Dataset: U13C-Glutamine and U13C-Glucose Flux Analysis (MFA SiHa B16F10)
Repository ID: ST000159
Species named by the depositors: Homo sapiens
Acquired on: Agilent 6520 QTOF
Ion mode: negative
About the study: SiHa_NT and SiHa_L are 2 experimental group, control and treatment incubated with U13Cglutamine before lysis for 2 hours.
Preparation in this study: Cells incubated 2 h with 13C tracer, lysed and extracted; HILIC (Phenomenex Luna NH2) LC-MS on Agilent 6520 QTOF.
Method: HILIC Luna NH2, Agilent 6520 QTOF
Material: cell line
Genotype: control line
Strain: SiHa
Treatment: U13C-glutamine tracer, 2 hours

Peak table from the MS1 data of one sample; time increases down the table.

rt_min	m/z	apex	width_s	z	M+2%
0.20	326.033	1.5e3	9	-	-
0.22	156.945	1.2e3	13	-	-
0.24	233.047	2.0e3	14	-	-
0.27	474.840	9.6e2	56	-	-
0.29	289.058	1.8e3	16	-	-
0.29	474.844	1.1e3	9	-	-
0.32	285.047	1.5e3	29	-	-
0.32	254.904	9.6e2	19	-	-
0.39	263.005	1.8e3	16	-	-
0.42	289.062	1.6e3	9	-	-
0.42	209.066	1.0e3	7	-	-
0.44	292.893	2.1e3	7	-	-
0.45	176.981	1.1e3	10	-	-
0.47	249.033	1.9e3	73	-	-
0.50	261.057	1.1e3	50	-	-
0.59	211.075	1.6e3	15	-	-
0.59	176.929	9.1e2	31	-	-
0.64	289.057	2.0e3	16	-	-
0.65	325.029	1.7e3	19	-	-
0.65	352.857	1.3e3	8	-	-
0.67	192.068	1.1e3	29	-	-
0.69	292.890	1.9e3	39	-	-
0.69	176.982	1.4e3	69	-	-
0.70	291.097	9.5e2	22	-	-
0.70	334.143	9.1e2	57	-	-
0.74	406.161	1.6e3	10	-	-
0.74	310.901	1.1e3	59	-	-
0.79	329.095	1.8e3	5	-	-
0.80	289.062	2.0e3	9	-	-
0.80	186.973	1.2e3	74	-	-
0.80	234.922	1.0e3	23	-	-
0.85	227.200	1.1e3	37	-	-
0.87	156.947	1.5e3	64	-	-
0.87	253.017	1.3e3	9	-	-
0.90	254.905	9.2e2	62	-	-
0.92	465.159	1.7e3	41	-	-
0.94	263.007	1.8e3	52	-	-
0.94	356.995	9.7e2	35	-	-
0.95	141.014	1.5e3	8	-	-
0.95	235.179	1.1e3	8	-	-
0.97	289.058	2.3e3	11	-	-
1.00	212.076	9.9e2	94	-	-
1.04	289.062	1.9e3	15	-	-
1.07	335.901	1.0e3	71	-	-
1.10	337.898	1.1e3	68	-	-
1.12	435.083	1.1e3	51	-	-
1.17	234.923	1.0e3	14	-	-
1.17	409.238	9.3e2	12	-	-
1.20	275.104	1.8e3	16	-	-
1.20	325.030	1.7e3	52	-	-
1.20	209.068	1.0e3	48	-	-
1.22	235.181	1.5e3	56	-	-
1.22	272.103	1.1e3	32	-	-
1.25	329.092	9.7e2	28	-	-
1.27	291.098	9.1e2	17	-	-
1.30	465.159	1.7e3	17	-	-
1.32	177.040	1.7e3	34	-	-
1.34	600.235	9.2e2	94	-	-
1.39	211.077	2.1e3	77	-	-
1.39	406.158	1.9e3	62	-	-
1.40	393.288	9.1e2	85	-	-
1.42	227.200	1.4e3	28	-	-
1.42	329.094	8.9e2	13	-	-
1.44	409.241	9.0e2	27	-	-
1.45	194.939	2.9e3	100	-	-
1.45	958.970	1.0e3	23	-	-
1.45	418.080	9.2e2	14	-	-
1.49	261.059	9.4e2	18	-	-
1.54	249.031	2.2e3	17	-	-
1.54	288.911	1.1e3	11	-	-
1.55	253.020	1.7e3	38	-	-
1.57	326.029	1.9e3	12	-	-
1.57	442.135	1.3e3	101	-	-
1.60	289.059	2.2e3	48	-	-
1.64	465.156	1.9e3	7	-	-
1.65	272.101	1.2e3	21	-	-
1.65	227.203	1.1e3	9	-	-
1.67	263.007	1.5e3	16	-	-
1.67	334.141	1.0e3	15	-	-
1.67	352.853	9.7e2	11	-	-
1.67	143.109	9.0e2	7	-	-
1.69	286.102	1.0e3	34	-	-
1.70	261.056	1.0e3	22	-	-
1.70	418.074	9.4e2	21	1	-
1.75	288.907	1.1e3	42	-	-
1.75	435.080	9.8e2	10	-	-
1.75	337.899	9.5e2	5	-	-
1.75	209.066	9.4e2	16	-	-
1.77	171.138	1.1e3	30	-	-
1.77	266.153	9.5e2	9	-	-
1.80	465.164	2.1e3	7	-	-
1.82	146.028	1.3e3	28	-	-
1.85	325.030	2.0e3	22	-	-
1.85	327.026	1.1e3	10	-	-
1.90	233.045	2.3e3	56	-	-
1.90	176.929	1.0e3	62	-	-
1.90	329.091	9.9e2	43	-	-
1.90	420.227	9.5e2	9	-	-
1.92	334.141	1.4e3	14	-	-
1.92	291.100	1.4e3	27	-	-
1.94	202.054	1.3e3	23	-	-
1.94	448.262	1.1e3	12	-	-
1.94	351.101	9.1e2	14	-	-
1.95	275.106	2.4e3	44	-	-
1.95	326.030	1.9e3	13	-	-
1.95	432.262	1.5e3	27	-	-
1.95	277.120	1.2e3	20	-	-
1.95	339.036	1.1e3	10	-	-
1.97	141.017	3.1e3	46	-	-
1.97	249.035	2.6e3	37	-	-
1.97	193.054	2.6e3	93	-	-
1.97	253.021	2.4e3	19	-	-
1.97	331.106	2.1e3	14	-	-
1.97	332.096	1.0e3	14	-	-
1.97	463.271	9.1e2	7	-	-
1.99	325.023	3.0e3	19	-	-
1.99	177.042	1.9e3	50	-	-
1.99	327.020	1.7e3	23	-	-
1.99	388.134	1.5e3	16	-	-
1.99	347.095	1.3e3	7	-	-
1.99	361.188	1.3e3	13	-	-
1.99	134.973	1.1e3	62	-	-
2.00	156.948	2.3e3	46	-	-
2.00	233.926	1.4e3	6	-	-
2.00	250.073	9.9e2	17	-	-
2.00	306.066	9.9e2	7	-	-
2.00	404.228	9.7e2	28	-	-
2.02	345.090	3.0e3	15	-	-
2.02	176.983	1.9e3	38	-	-
2.02	285.046	1.9e3	39	-	-
2.02	489.291	1.2e3	24	-	-
2.02	373.121	8.9e2	12	-	-
2.04	274.054	2.1e3	20	-	-
2.04	292.891	2.1e3	52	-	-
2.04	61.989	1.5e3	27	-	-
2.04	288.067	1.5e3	23	-	-
2.04	310.901	1.3e3	22	-	-
2.04	318.150	1.3e3	36	-	-
2.04	288.911	1.1e3	14	-	-
2.04	494.300	9.2e2	14	-	-
2.04	359.114	9.0e2	11	-	-
2.05	174.059	1.8e3	38	-	-
2.05	389.123	1.6e3	22	-	-
2.05	449.282	1.1e3	6	-	-
2.05	232.063	1.0e3	24	-	-
2.05	336.900	1.0e3	19	-	-
2.07	174.956	3.0e3	95	-	-
2.07	304.062	1.8e3	22	-	-
2.07	361.191	1.2e3	4	-	-
2.07	122.968	1.2e3	28	-	-
2.07	339.033	1.0e3	14	-	-
2.07	430.243	9.2e2	17	-	-
2.10	519.323	9.2e2	15	-	-
2.12	235.113	9.3e2	18	-	-
2.14	254.959	1.4e3	33	-	-
2.14	607.379	1.1e3	35	1	-
2.15	449.179	1.0e3	30	-	-
2.17	233.924	1.4e3	15	-	-
2.17	555.334	1.1e3	10	-	-
2.17	304.170	1.0e3	24	-	-
2.17	487.288	9.6e2	32	-	-
2.19	449.279	1.2e3	18	-	-
2.19	491.297	9.0e2	15	-	-
2.20	192.069	1.5e3	38	-	-
2.20	210.926	9.1e2	6	-	-
2.22	421.146	1.5e3	24	-	-
2.22	416.269	1.4e3	34	-	-
2.22	168.963	1.2e3	10	-	-
2.24	582.363	2.2e3	27	-	-
2.24	461.282	1.6e3	14	-	-
2.24	435.261	1.2e3	13	-	-
2.24	552.331	1.2e3	12	-	-
2.24	695.318	9.1e2	25	-	-
2.27	433.285	1.8e3	12	-	-
2.27	168.962	1.5e3	15	-	-
2.27	361.190	1.3e3	15	-	-
2.29	261.129	9.9e2	12	-	-
2.30	557.322	9.0e2	15	-	-
2.30	463.287	9.0e2	7	-	-
2.34	186.973	3.0e3	28	-	-
2.34	447.194	1.8e3	19	-	-
2.34	256.059	9.9e2	18	-	-
2.35	211.078	2.2e3	10	-	-
2.35	432.266	1.2e3	10	-	-
2.39	219.175	2.2e3	23	1	-
2.40	413.197	1.9e3	20	-	-
2.40	156.945	1.3e3	13	-	-
2.40	171.137	1.1e3	24	-	-
2.42	150.934	2.0e3	20	-	-
2.44	279.124	1.4e3	18	-	-
2.44	417.316	1.3e3	7	-	-
2.44	686.603	9.5e2	22	-	-
2.45	475.223	1.5e3	12	-	-
2.45	793.309	1.5e3	16	1	38
2.45	684.595	1.3e3	23	1	-
2.45	713.597	1.1e3	18	-	-
2.47	405.300	2.5e3	18	-	-
2.47	329.286	1.5e3	21	-	-
2.47	206.163	1.5e3	23	-	-
2.47	165.075	1.4e3	13	-	-
